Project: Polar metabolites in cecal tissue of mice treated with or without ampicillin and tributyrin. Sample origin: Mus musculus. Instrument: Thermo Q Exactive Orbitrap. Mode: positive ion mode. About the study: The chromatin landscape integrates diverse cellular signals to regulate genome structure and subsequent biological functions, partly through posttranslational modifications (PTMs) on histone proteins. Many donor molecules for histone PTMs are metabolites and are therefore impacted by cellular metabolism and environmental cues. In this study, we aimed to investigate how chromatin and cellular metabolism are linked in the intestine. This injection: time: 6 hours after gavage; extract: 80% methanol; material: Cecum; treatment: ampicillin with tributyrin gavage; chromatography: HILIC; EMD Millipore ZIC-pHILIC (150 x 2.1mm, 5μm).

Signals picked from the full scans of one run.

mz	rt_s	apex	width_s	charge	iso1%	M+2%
648.466	127	9.1e5	12	1	31	-
393.286	128	1.8e7	14	1	23	3
376.259	128	3.3e6	16	1	20	3
390.321	128	3.1e6	14	1	21	3
355.284	128	2.2e6	14	1	20	2
373.295	128	1.9e6	14	1	24	-
422.347	128	1.3e6	14	1	26	-
336.326	128	1.1e6	14	1	24	-
330.246	128	7.8e5	9	1	22	-
348.311	128	7.7e5	14	1	25	-
444.332	128	3.1e6	16	1	25	-
778.573	128	1.3e6	23	1	46	-
862.630	128	1.3e6	18	1	62	-
770.501	128	9.9e5	12	-	-	-
772.529	128	9.8e5	14	-	-	-
822.634	128	9.3e5	18	1	63	-
480.335	128	9.0e5	12	-	-	-
415.211	130	2.7e7	12	1	26	4
432.238	130	1.4e7	12	1	26	4
119.085	130	2.8e6	10	1	9	-
281.138	130	1.5e6	12	1	18	-
331.284	130	1.0e6	14	1	21	-
135.080	130	9.5e5	12	1	10	-
834.599	130	1.7e7	19	-	-	-
836.614	130	1.0e7	21	-	-	-
792.588	130	6.7e6	19	1	50	-
832.584	130	6.1e6	19	1	60	-
838.629	130	4.7e6	21	-	-	-
767.577	130	4.3e6	21	-	-	-
790.573	130	3.4e6	19	1	61	-
774.541	130	2.9e6	16	1	52	-
818.604	130	2.5e6	16	1	51	-
764.557	130	2.5e6	21	-	-	-
820.619	130	1.6e6	19	-	-	-
797.623	130	1.4e6	19	-	-	-
797.588	130	1.2e6	23	-	-	-
860.614	130	1.2e6	14	-	-	-
858.599	130	1.2e6	18	1	55	-
777.561	130	8.9e5	23	-	-	-
816.590	130	8.5e5	14	-	-	-
795.607	132	4.2e6	19	1	66	-
752.557	132	3.5e6	30	-	-	-
749.531	132	2.7e6	34	-	-	-
835.603	134	9.0e6	19	-	-	-
750.542	134	6.4e6	25	1	51	-
769.592	134	3.9e6	21	-	-	-
776.556	134	2.3e6	18	-	-	-
772.619	134	2.3e6	27	1	52	-
821.622	134	8.8e5	18	-	-	-
766.573	135	9.1e6	21	-	-	-
748.526	135	5.5e6	23	-	-	-
837.618	135	4.7e6	21	-	-	-
768.552	135	4.4e6	27	1	51	-
830.568	135	2.8e6	19	1	58	-
804.553	135	2.5e6	21	-	-	-
764.521	135	2.5e6	23	1	49	-
790.537	135	1.4e6	16	1	52	-
765.561	135	1.3e6	23	-	-	-
754.571	135	8.6e5	30	-	-	-
738.541	135	7.7e5	23	-	-	-
782.568	137	1.1e8	23	1	49	-
810.599	137	7.0e7	23	1	51	23
808.583	137	4.2e7	21	1	51	-
806.568	137	3.1e7	21	1	50	-
780.553	137	2.1e7	23	1	50	-
794.604	137	8.7e6	21	-	-	-
770.604	137	5.2e6	25	1	50	-
725.530	137	2.8e6	23	1	63	-
839.633	137	2.5e6	23	1	47	22
796.583	137	2.3e6	21	-	-	-
792.552	137	1.8e6	23	1	52	-
778.537	137	1.3e6	21	-	-	-
794.567	137	1.2e6	28	1	58	-
822.599	137	1.2e6	18	-	-	-
864.645	137	1.2e6	18	-	-	-
740.557	137	8.9e5	27	1	51	-
758.568	139	2.4e8	23	1	46	-
760.583	139	1.5e8	23	1	42	11
786.599	139	1.1e8	25	1	46	22
784.583	139	8.9e7	23	1	47	-
756.553	139	2.7e7	23	1	45	-
733.556	139	1.5e7	25	-	-	-
744.589	139	1.0e7	27	1	45	-
768.588	139	8.2e6	19	-	-	-
742.573	139	6.2e6	25	1	40	-
772.583	139	5.8e6	25	1	53	-
746.604	139	5.1e6	30	1	52	12
754.537	139	3.5e6	21	1	43	-
774.596	139	2.8e6	21	-	-	-
770.566	139	2.5e6	21	1	56	-
753.561	139	1.7e6	32	-	-	-
805.556	139	1.2e6	19	-	-	-
743.540	139	1.1e6	20	-	-	-
798.597	139	9.3e5	25	1	59	-
741.524	139	8.2e5	21	-	-	-
744.553	141	7.6e6	27	1	42	-
724.527	141	5.7e6	27	-	-	-
746.567	141	5.5e6	23	1	45	13
728.557	141	1.4e6	30	-	-	-
716.522	141	1.4e6	25	-	-	-
274.084	142	8.0e5	13	1	12	-
732.553	143	3.3e7	23	-	-	-
730.537	143	1.1e7	22	1	45	-
734.564	143	6.0e6	23	1	30	8
763.593	143	3.5e6	25	-	-	-
706.537	143	2.9e6	25	1	40	-
742.537	143	2.3e6	23	-	-	-
740.521	143	1.7e6	25	-	-	-
716.558	143	9.8e5	21	-	-	-
700.527	143	9.6e5	29	-	-	-
775.600	143	9.2e5	30	-	-	-
727.545	143	7.7e5	25	-	-	-
718.573	144	2.3e6	23	-	-	-
718.537	144	1.4e6	25	-	-	-
228.196	146	3.8e6	16	1	15	-
704.522	146	1.9e6	20	1	40	-
702.541	148	1.1e6	22	-	-	-
520.332	150	2.6e6	13	1	23	-
564.358	150	1.6e6	13	1	29	-
608.384	150	1.2e6	13	1	25	-
627.534	150	1.0e6	22	1	46	-
229.191	151	1.7e6	9	1	12	-
476.306	152	4.1e6	13	1	19	4
193.143	153	1.1e6	11	1	9	-
432.280	153	9.9e5	13	1	19	3
836.544	153	1.4e6	20	1	47	-
812.545	153	1.2e6	20	1	48	-
650.438	155	2.5e6	20	1	35	-
811.664	155	2.1e6	22	1	47	-
788.546	155	8.6e5	18	-	-	-
388.254	157	1.9e6	11	1	18	3
344.228	159	2.7e6	13	1	14	2
350.198	159	1.4e6	9	1	15	-
172.133	159	8.0e5	20	1	10	-
518.385	159	4.3e6	11	1	25	5
729.590	159	2.1e6	20	1	47	-
546.417	159	1.4e6	11	1	27	-
517.389	159	9.8e5	11	-	-	-
790.561	159	8.5e5	14	-	-	-
705.581	161	3.1e6	23	1	19	6
300.202	162	4.0e6	11	1	13	2
283.175	162	1.2e6	11	1	14	-
701.558	162	5.3e6	18	1	44	-
272.131	164	3.4e6	9	1	13	4
703.574	164	2.9e7	25	1	43	-
441.202	164	2.5e6	11	1	24	3
480.405	164	1.7e6	13	1	32	-
689.558	164	8.7e5	20	1	50	-
88.076	166	8.4e5	27	1	4	-
454.389	166	8.0e6	11	1	31	-
456.406	166	1.4e6	11	1	35	-
675.543	166	1.4e6	14	1	46	15
719.570	166	9.0e5	23	-	-	-
606.449	166	7.8e5	12	1	37	-
192.159	168	3.2e7	7	1	10	-
239.149	168	1.9e7	9	1	11	1
256.175	168	1.2e7	9	1	9	1
428.374	168	4.7e6	9	1	26	4
452.373	168	8.2e6	9	1	28	-
448.342	168	3.6e6	9	1	29	-
580.433	168	2.2e6	14	-	-	-
450.358	168	1.5e6	9	-	-	-
721.584	168	8.3e5	18	1	40	-
426.358	169	8.3e6	9	1	27	-
424.342	169	5.9e6	9	1	26	-
212.149	169	3.7e6	9	1	10	-
173.128	169	1.0e6	9	1	9	-
550.386	170	1.5e6	9	1	24	-
556.328	170	1.3e6	9	1	27	-
464.284	170	1.2e6	9	1	32	-
506.360	170	1.1e6	11	-	-	-
517.331	170	1.1e6	7	-	-	-
446.326	170	1.1e6	7	-	-	-
578.417	170	8.7e5	11	1	34	-
570.356	170	8.6e5	7	-	-	-
195.123	171	3.1e7	9	1	8	1
400.342	171	1.6e7	9	1	26	3
372.311	171	3.8e6	9	1	22	3
114.091	171	3.4e6	9	1	6	-
398.326	171	2.6e6	7	1	24	-
370.295	171	1.3e6	9	1	20	-
200.145	171	1.0e6	9	1	9	8
89.060	171	8.9e5	7	-	-	-
496.339	171	4.0e8	9	1	26	4
524.371	171	2.1e8	9	1	29	5
520.340	171	5.1e7	9	1	30	-
522.355	171	4.3e7	9	1	33	-
502.292	171	2.5e7	9	1	25	-
480.308	171	1.6e7	9	1	22	-
544.339	171	1.3e7	7	1	29	-
526.293	171	1.0e7	9	1	30	-
510.355	171	8.9e6	9	1	31	5
494.324	171	7.2e6	9	1	22	-
466.329	171	6.0e6	9	1	25	-
478.293	171	5.8e6	9	1	30	-
482.360	171	5.5e6	9	1	28	-
500.277	171	5.4e6	9	1	32	-
568.339	171	4.7e6	9	1	34	-
438.298	171	4.6e6	7	1	38	-
480.344	171	4.1e6	9	1	25	-
